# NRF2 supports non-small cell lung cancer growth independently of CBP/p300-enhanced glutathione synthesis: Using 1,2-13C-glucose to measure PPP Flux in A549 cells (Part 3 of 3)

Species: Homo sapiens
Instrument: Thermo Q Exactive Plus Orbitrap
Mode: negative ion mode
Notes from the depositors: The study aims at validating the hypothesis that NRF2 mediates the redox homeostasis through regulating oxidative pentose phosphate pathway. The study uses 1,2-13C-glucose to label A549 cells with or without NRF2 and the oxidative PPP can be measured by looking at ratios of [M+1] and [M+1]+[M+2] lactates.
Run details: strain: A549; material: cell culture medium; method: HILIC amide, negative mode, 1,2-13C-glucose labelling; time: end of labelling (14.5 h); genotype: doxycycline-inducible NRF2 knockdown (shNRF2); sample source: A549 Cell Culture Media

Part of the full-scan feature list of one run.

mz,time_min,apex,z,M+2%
249.096,3.19,1.4e5,-,-
370.080,3.20,7.2e4,-,-
120.015,3.21,1.0e5,-,-
87.019,3.22,8.0e4,-,-
117.927,3.23,9.2e5,-,-
121.040,3.23,2.7e5,-,-
404.077,3.24,2.5e5,1,-
249.100,3.24,2.3e5,-,-
201.534,3.24,1.2e5,-,-
302.000,3.24,8.5e4,-,-
213.012,3.24,7.1e4,-,-
91.030,3.25,1.4e6,-,-
141.070,3.25,9.1e4,-,-
210.038,3.25,7.7e4,-,-
125.899,3.25,1.8e5,-,-
105.988,3.25,9.2e4,-,-
141.010,3.25,8.4e4,-,-
101.059,3.26,1.5e5,-,-
248.844,3.26,2.1e5,-,-
161.045,3.26,1.2e5,-,-
125.899,3.27,1.7e5,-,-
187.009,3.27,1.4e5,-,-
217.011,3.27,1.2e5,-,-
143.034,3.27,1.1e5,-,-
179.055,3.28,5.2e5,-,-
113.023,3.28,2.1e5,-,-
203.990,3.28,9.9e4,-,-
216.901,3.28,7.2e4,-,-
248.849,3.29,1.8e5,-,-
131.034,3.29,8.1e5,1,-
237.950,3.29,1.4e5,-,-
114.018,3.29,1.0e5,-,-
121.040,3.30,2.9e5,-,-
249.100,3.31,2.2e5,-,-
125.899,3.31,1.9e5,-,-
95.951,3.31,3.0e5,-,-
112.954,3.31,2.5e5,-,-
142.050,3.31,7.4e4,-,-
119.016,3.31,1.4e6,-,-
200.986,3.31,1.0e5,-,-
148.905,3.32,8.9e4,-,-
359.015,3.32,8.2e4,-,-
248.844,3.33,1.9e5,-,-
196.903,3.33,1.1e5,-,-
141.019,3.33,2.1e5,-,-
169.874,3.33,1.1e5,-,-
401.078,3.33,7.3e4,-,-
125.899,3.34,1.9e5,-,-
217.011,3.34,1.4e5,-,-
103.002,3.34,1.1e5,-,-
355.978,3.34,9.3e4,-,-
116.971,3.35,1.0e5,-,-
315.928,3.35,1.5e5,-,-
119.016,3.36,1.5e6,-,-
117.927,3.36,8.6e5,-,-
272.883,3.36,4.9e5,-,-
195.905,3.36,4.1e5,-,-
125.899,3.36,1.7e5,-,-
224.027,3.36,1.2e5,-,-
170.990,3.36,1.2e5,-,-
360.977,3.36,9.8e4,-,-
141.023,3.37,8.9e4,-,-
279.997,3.37,7.1e4,-,-
216.901,3.38,7.0e4,-,-
248.849,3.38,1.8e5,-,-
140.963,3.38,8.4e4,-,-
267.030,3.38,7.3e4,-,-
187.097,3.38,5.9e5,1,-
130.991,3.38,3.7e5,-,-
374.992,3.38,3.5e5,-,-
141.010,3.38,1.0e5,-,-
123.901,3.39,5.5e5,-,-
137.034,3.39,2.3e5,-,-
249.100,3.39,2.0e5,-,-
312.023,3.39,1.1e5,-,-
313.931,3.39,7.5e5,-,-
408.067,3.39,1.3e5,2,-
391.908,3.39,1.1e5,-,-
217.106,3.40,8.1e4,-,-
125.899,3.40,1.8e5,-,-
121.040,3.41,7.2e5,-,-
60.031,3.41,1.6e5,-,-
116.034,3.41,1.9e5,-,-
89.023,3.41,1.3e6,-,-
216.030,3.41,2.5e5,-,-
199.987,3.41,1.1e5,-,-
311.020,3.42,5.5e5,-,-
156.943,3.42,1.1e5,-,-
236.953,3.42,5.3e5,-,-
433.068,3.42,3.1e5,-,-
60.019,3.42,2.4e5,-,-
148.043,3.43,2.3e5,-,-
61.019,3.43,1.7e5,-,-
124.983,3.43,1.2e5,-,-
295.920,3.43,7.2e4,-,-
192.911,3.43,1.7e5,-,-
76.969,3.43,7.6e4,-,-
256.961,3.44,1.3e5,-,-
434.071,3.44,1.0e5,-,-
116.971,3.44,9.4e4,-,-
118.932,3.44,9.4e4,-,-
126.055,3.44,7.4e4,-,-
249.103,3.45,1.1e5,-,-
147.962,3.45,7.8e4,-,-
124.006,3.45,2.6e5,-,-
200.022,3.45,9.8e4,-,-
310.902,3.45,9.2e4,-,-
148.905,3.45,8.1e4,-,-
173.117,3.45,7.7e4,-,-
314.930,3.46,2.1e5,-,-
292.946,3.46,1.4e5,-,-
123.901,3.46,5.6e5,-,-
125.899,3.46,1.8e5,-,-
347.545,3.46,1.0e5,-,-
159.102,3.46,8.0e4,-,-
169.086,3.46,7.7e4,-,-
82.028,3.47,2.3e5,-,-
184.009,3.47,2.0e5,-,-
163.051,3.47,2.0e5,-,-
141.069,3.47,1.6e5,-,-
112.039,3.47,1.3e5,-,-
314.980,3.47,8.5e4,-,-
366.993,3.47,8.0e4,-,-
169.877,3.48,4.1e5,-,-
220.995,3.48,3.7e5,-,-
119.016,3.48,1.5e6,-,-
60.019,3.48,2.3e5,-,-
347.044,3.49,2.1e5,-,-
216.531,3.49,1.1e5,-,-
110.023,3.49,8.9e4,-,-
125.899,3.50,2.4e5,-,-
75.007,3.50,2.9e5,-,-
140.962,3.50,1.8e5,-,-
216.992,3.50,1.2e5,-,-
201.025,3.50,1.3e6,-,-
145.041,3.50,7.4e5,-,-
129.055,3.50,4.4e5,-,-
271.094,3.50,1.1e5,-,-
117.074,3.50,7.0e4,-,-
181.070,3.51,3.9e5,-,-
220.039,3.51,1.8e5,-,-
217.048,3.51,1.6e5,-,-
249.102,3.51,1.5e5,-,-
219.044,3.51,1.1e5,-,-
116.971,3.51,8.6e4,-,-
115.030,3.52,1.8e6,-,-
116.070,3.52,1.2e6,-,-
174.992,3.52,2.0e5,-,-
60.031,3.52,1.8e5,-,-
248.089,3.52,1.6e5,-,-
244.069,3.52,9.7e4,-,-
61.025,3.52,8.9e4,-,-
298.142,3.52,8.8e4,-,-
203.022,3.53,2.1e5,-,-
141.070,3.53,1.8e5,-,-
250.099,3.53,1.0e5,-,-
217.106,3.53,9.2e4,-,-
183.102,3.53,7.7e4,-,-
61.020,3.53,2.4e5,-,-
63.991,3.53,2.1e5,-,-
297.243,3.53,8.3e4,-,-
164.055,3.53,8.1e4,-,-
61.032,3.53,7.6e4,-,-
248.843,3.53,1.2e5,-,-
145.041,3.54,9.2e5,-,-
94.979,3.54,6.3e5,-,-
143.034,3.54,1.4e5,-,-
189.050,3.54,1.3e5,-,-
300.996,3.54,7.3e4,-,-
222.134,3.54,7.0e4,-,-
242.051,3.55,8.0e5,1,-
117.927,3.55,7.8e5,-,-
132.037,3.55,1.6e5,-,-
239.077,3.55,1.3e5,-,-
62.984,3.55,1.3e5,-,-
112.998,3.55,7.1e4,-,-
71.013,3.55,8.6e5,1,-
215.032,3.55,8.2e5,1,36
227.068,3.55,2.5e5,-,-
131.034,3.55,2.5e5,-,-
113.023,3.55,2.5e5,-,-
280.988,3.55,2.3e5,-,-
141.010,3.55,1.9e5,-,-
127.030,3.55,1.7e5,-,-
87.035,3.55,1.5e5,-,-
255.063,3.55,1.3e5,-,-
241.084,3.56,1.7e6,1,-
119.016,3.56,1.7e6,-,-
145.041,3.56,1.3e6,1,-
73.019,3.56,9.2e5,-,-
179.055,3.56,6.8e5,1,-
103.030,3.56,5.5e5,-,-
124.000,3.56,5.4e5,-,-
224.068,3.56,4.1e5,-,-
371.119,3.56,3.6e5,-,-
87.007,3.56,3.5e5,1,-
133.041,3.56,3.4e5,-,-
125.899,3.56,2.0e5,-,-
97.019,3.56,1.7e5,-,-
327.057,3.56,1.6e5,-,-
151.051,3.56,1.5e5,-,-
240.100,3.56,1.1e5,-,-
395.049,3.56,8.1e4,-,-
98.032,3.56,7.3e4,-,-
101.023,3.56,9.9e5,1,-
114.055,3.56,7.7e5,-,-
161.045,3.56,2.1e5,-,-
140.962,3.56,1.9e5,-,-
114.027,3.56,1.7e5,-,-
117.048,3.56,1.4e5,-,-
185.093,3.56,1.4e5,-,-
111.019,3.56,1.2e5,-,-
370.122,3.56,9.4e4,-,-
99.007,3.56,7.5e4,-,-
124.065,3.57,2.9e5,-,-
72.992,3.57,1.9e5,-,-
86.032,3.57,1.7e5,-,-
85.028,3.57,1.3e5,-,-
105.018,3.57,1.3e5,-,-
92.042,3.57,1.2e5,-,-
122.032,3.57,9.3e4,-,-
185.045,3.57,7.4e4,-,-
117.018,3.57,8.6e5,1,-
150.048,3.57,1.7e5,-,-
223.073,3.57,1.6e5,-,-
93.048,3.57,1.3e5,-,-
100.003,3.57,1.2e5,-,-
152.046,3.57,9.0e4,-,-
219.044,3.57,8.3e4,-,-
74.031,3.57,7.7e4,-,-
222.076,3.58,1.2e6,1,32
186.099,3.58,9.8e5,-,-
246.121,3.58,2.5e5,-,-
159.938,3.58,1.9e5,-,-
116.024,3.58,1.7e5,-,-
116.042,3.58,1.2e5,-,-
322.036,3.58,8.3e4,-,-
249.095,3.58,1.5e6,-,-
125.899,3.58,2.0e5,-,-
221.070,3.58,1.3e5,-,-
167.082,3.58,1.1e5,-,-
393.573,3.58,8.5e4,-,-
141.010,3.59,2.2e5,-,-
141.070,3.59,2.2e5,-,-
284.990,3.59,1.7e5,-,-
179.539,3.59,1.2e5,-,-
157.544,3.59,1.1e5,-,-
144.065,3.59,7.4e4,-,-
180.087,3.59,7.3e4,-,-
141.019,3.60,4.8e5,-,-
216.994,3.60,8.2e4,-,-
209.004,3.60,8.2e4,-,-
222.968,3.60,7.5e4,-,-
193.013,3.60,7.5e4,-,-
142.019,3.60,1.5e6,-,-
129.055,3.60,4.2e5,-,-
122.023,3.60,8.0e4,-,-
288.909,3.60,8.0e4,-,-
404.077,3.61,3.2e5,1,-
173.081,3.61,2.8e5,-,-
140.962,3.61,2.4e5,-,-
248.848,3.61,2.0e5,-,-
171.873,3.61,1.7e5,-,-
310.902,3.61,1.2e5,-,-
216.901,3.61,9.3e4,-,-
391.908,3.61,8.9e4,-,-
325.311,3.61,8.3e4,-,-
158.938,3.61,1.1e6,-,-
313.931,3.61,6.3e5,-,-
169.877,3.61,3.9e5,-,-
219.007,3.61,2.1e5,-,-
343.065,3.61,1.4e5,-,-
171.065,3.62,5.8e5,1,-
201.534,3.62,3.6e5,2,-
152.999,3.62,1.1e5,-,-
137.026,3.62,8.8e4,-,-
147.945,3.62,2.1e5,-,-
217.011,3.62,1.6e5,-,-
342.062,3.63,5.9e5,-,-
125.899,3.63,2.6e5,-,-
167.877,3.63,4.7e5,-,-
210.931,3.63,2.5e5,-,-
292.946,3.63,1.6e5,-,-
85.003,3.63,1.3e5,-,-
121.039,3.63,1.3e5,-,-
218.999,3.63,1.2e5,-,-
103.955,3.64,9.0e4,-,-
209.934,3.64,8.3e4,-,-
137.985,3.64,7.7e4,-,-
119.016,3.64,1.7e6,-,-
140.963,3.64,2.1e5,-,-
432.084,3.64,1.7e5,-,-
283.028,3.64,1.2e5,-,-
233.924,3.64,9.3e4,-,-
315.928,3.64,9.3e4,-,-
292.891,3.64,8.2e4,-,-
126.055,3.64,8.2e4,-,-
169.086,3.64,7.4e4,-,-
232.924,3.65,4.3e5,-,-
134.046,3.65,2.6e5,-,-
119.946,3.65,1.8e5,-,-
174.961,3.65,7.6e4,-,-
283.228,3.65,7.0e4,-,-
117.927,3.65,9.6e5,-,-
116.933,3.65,2.6e5,-,-
122.023,3.65,9.6e4,-,-
434.052,3.65,9.0e4,-,-
61.032,3.65,7.5e4,-,-
234.921,3.66,7.1e4,-,-
129.091,3.67,2.2e5,-,-
157.050,3.67,1.3e5,-,-
118.926,3.67,2.6e5,-,-
170.045,3.67,7.3e4,-,-
159.029,3.68,1.4e5,-,-
363.057,3.68,1.2e5,-,-
446.099,3.68,9.6e4,-,-
119.016,3.68,1.7e6,-,-
117.018,3.68,8.2e5,-,-
121.028,3.68,7.0e5,-,-
114.933,3.68,4.5e5,-,-
141.010,3.68,2.4e5,-,-
284.056,3.68,2.0e5,-,-
300.009,3.68,1.1e5,-,-
101.034,3.68,7.2e4,-,-
130.930,3.68,7.1e4,-,-
346.260,3.69,8.1e4,-,-
146.907,3.69,1.9e5,-,-
456.995,3.69,1.1e5,-,-
165.021,3.69,9.0e4,-,-
99.924,3.70,1.4e5,-,-
217.013,3.70,1.3e5,-,-
355.065,3.70,1.1e5,2,-
122.024,3.70,8.9e4,-,-
115.039,3.71,6.5e5,-,-
223.019,3.71,6.4e5,-,-
124.000,3.71,6.4e5,-,-
141.070,3.71,2.4e5,-,-
249.100,3.71,1.9e5,-,-
201.076,3.71,8.5e4,-,-
129.055,3.71,4.2e5,1,-
387.026,3.71,1.2e5,-,-
173.045,3.72,8.0e5,1,-
463.012,3.72,1.5e5,-,-
418.057,3.72,1.4e5,-,-
415.075,3.72,1.2e5,2,-
102.055,3.72,1.1e5,-,-
162.939,3.72,8.6e4,-,-
334.054,3.72,7.9e4,-,-
217.011,3.72,1.5e5,-,-
448.079,3.72,1.0e5,-,-
186.040,3.72,8.5e4,-,-
189.050,3.73,1.9e5,-,-
121.040,3.73,1.1e5,-,-
186.050,3.74,7.1e4,-,-
188.056,3.74,1.9e5,-,-
227.165,3.74,1.2e5,-,-
101.980,3.74,9.5e4,-,-
171.957,3.74,7.5e4,-,-
346.551,3.74,7.2e4,-,-
185.046,3.74,1.3e5,-,-
141.010,3.75,2.3e5,-,-
125.899,3.75,2.1e5,-,-
159.065,3.75,2.0e5,-,-
301.035,3.75,8.1e4,-,-
60.001,3.76,1.7e5,-,-
140.961,3.76,2.4e5,-,-
248.845,3.76,1.7e5,-,-
155.946,3.76,8.5e4,-,-
234.976,3.76,8.1e4,-,-
60.019,3.77,2.4e5,-,-
146.907,3.77,2.0e5,-,-
121.029,3.77,6.2e5,1,-
469.029,3.77,7.2e4,-,-
125.899,3.78,2.3e5,-,-
141.011,3.78,2.0e5,-,-
187.060,3.78,1.4e5,-,-
66.008,3.78,9.5e4,-,-
365.061,3.78,8.9e4,-,-
217.011,3.78,1.8e5,-,-
152.985,3.78,8.3e4,-,-
197.008,3.78,7.9e4,-,-
62.003,3.80,2.2e5,-,-
141.070,3.80,2.4e5,-,-
249.101,3.80,1.7e5,-,-
147.962,3.80,9.8e4,-,-
61.032,3.80,7.6e4,-,-
143.990,3.81,2.5e5,-,-
248.843,3.81,1.2e5,-,-
141.022,3.81,2.5e5,-,-
125.899,3.81,2.0e5,-,-
118.021,3.82,1.3e6,-,-
223.037,3.82,8.8e5,2,-
201.042,3.82,1.4e5,-,-
148.969,3.82,1.3e5,-,-
300.059,3.82,8.5e4,-,-
425.049,3.82,8.3e4,-,-
309.052,3.82,8.0e4,-,-
416.581,3.82,8.0e4,-,-
115.002,3.82,2.9e5,-,-
140.962,3.82,2.5e5,-,-
